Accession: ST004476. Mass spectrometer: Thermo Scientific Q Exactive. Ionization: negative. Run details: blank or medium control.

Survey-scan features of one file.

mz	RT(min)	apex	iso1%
556.870	2.47	4.5e4	-
494.877	2.47	3.5e4	-
683.582	2.47	1.3e5	-
401.019	2.47	1.1e5	-
398.899	2.47	1.0e5	-
446.999	2.47	8.3e4	-
438.913	2.47	8.0e4	-
344.931	2.47	7.3e4	-
463.011	2.47	7.2e4	-
384.883	2.47	7.0e4	-
374.959	2.47	6.7e4	-
209.097	2.47	6.6e4	-
486.889	2.47	5.4e4	-
149.061	2.47	5.4e4	-
614.503	2.47	5.1e4	-
474.871	2.47	4.6e4	-
528.936	2.47	4.0e4	-
360.944	2.48	1.4e5	-
117.004	2.48	7.6e4	-
82.041	2.48	1.5e5	-
410.917	2.48	1.0e5	-
186.158	2.48	6.5e4	-
111.947	2.48	4.3e4	-
267.196	2.48	3.9e4	-
82.030	2.49	1.7e5	-
120.057	2.49	1.3e5	-
107.025	2.49	1.2e5	-
389.001	2.49	1.2e5	-
97.041	2.49	1.0e5	-
94.990	2.49	8.2e4	-
684.586	2.49	6.5e4	-
94.951	2.49	5.1e4	-
123.020	2.49	4.6e4	-
145.052	2.49	1.5e5	-
130.041	2.49	1.1e5	-
348.925	2.49	1.1e5	-
421.968	2.49	6.6e4	-
183.102	2.49	6.1e4	-
119.061	2.49	5.3e4	-
518.341	2.49	5.1e4	-
74.024	2.49	4.8e4	-
177.092	2.49	4.6e4	-
164.035	2.50	1.2e5	-
121.014	2.50	1.1e5	-
291.196	2.50	8.8e4	-
102.020	2.50	7.0e4	-
196.994	2.50	1.5e5	-
492.880	2.50	9.6e4	-
133.077	2.50	8.3e4	-
598.291	2.50	5.4e4	-
392.933	2.50	5.0e4	-
298.047	2.50	4.7e4	-
199.097	2.50	4.6e4	-
276.029	2.51	1.4e5	-
166.051	2.51	8.3e4	-
232.979	2.51	7.1e4	-
162.960	2.51	4.5e4	-
309.207	2.51	4.3e4	-
154.947	2.52	1.7e5	-
191.108	2.52	1.7e5	-
208.934	2.52	1.5e5	-
147.012	2.52	1.4e5	-
279.196	2.52	1.3e5	-
156.005	2.52	1.3e5	-
185.082	2.52	1.2e5	-
241.181	2.52	1.1e5	-
155.108	2.52	1.1e5	-
142.051	2.52	1.0e5	-
311.223	2.52	1.0e5	-
125.036	2.52	9.6e4	-
159.066	2.52	8.9e4	-
113.036	2.52	8.5e4	-
221.154	2.52	8.2e4	-
151.061	2.52	7.5e4	-
388.098	2.52	7.3e4	-
114.934	2.52	7.0e4	-
94.005	2.52	6.4e4	-
350.922	2.52	6.2e4	-
498.273	2.52	1.7e5	-
316.075	2.52	1.6e5	-
79.957	2.52	1.6e5	-
119.976	2.52	1.4e5	-
367.212	2.52	1.3e5	-
245.139	2.52	1.2e5	-
270.207	2.52	1.1e5	-
74.990	2.52	1.1e5	-
183.139	2.52	1.0e5	-
155.071	2.52	9.8e4	-
371.120	2.52	9.3e4	-
160.935	2.52	9.1e4	-
253.087	2.52	8.8e4	-
213.015	2.52	8.8e4	-
126.056	2.52	7.3e4	-
597.288	2.53	1.5e5	-
447.062	2.53	1.5e5	-
213.149	2.53	1.2e5	-
200.050	2.53	1.2e5	-
80.965	2.53	1.1e5	-
213.077	2.53	1.0e5	-
132.923	2.53	1.0e5	-
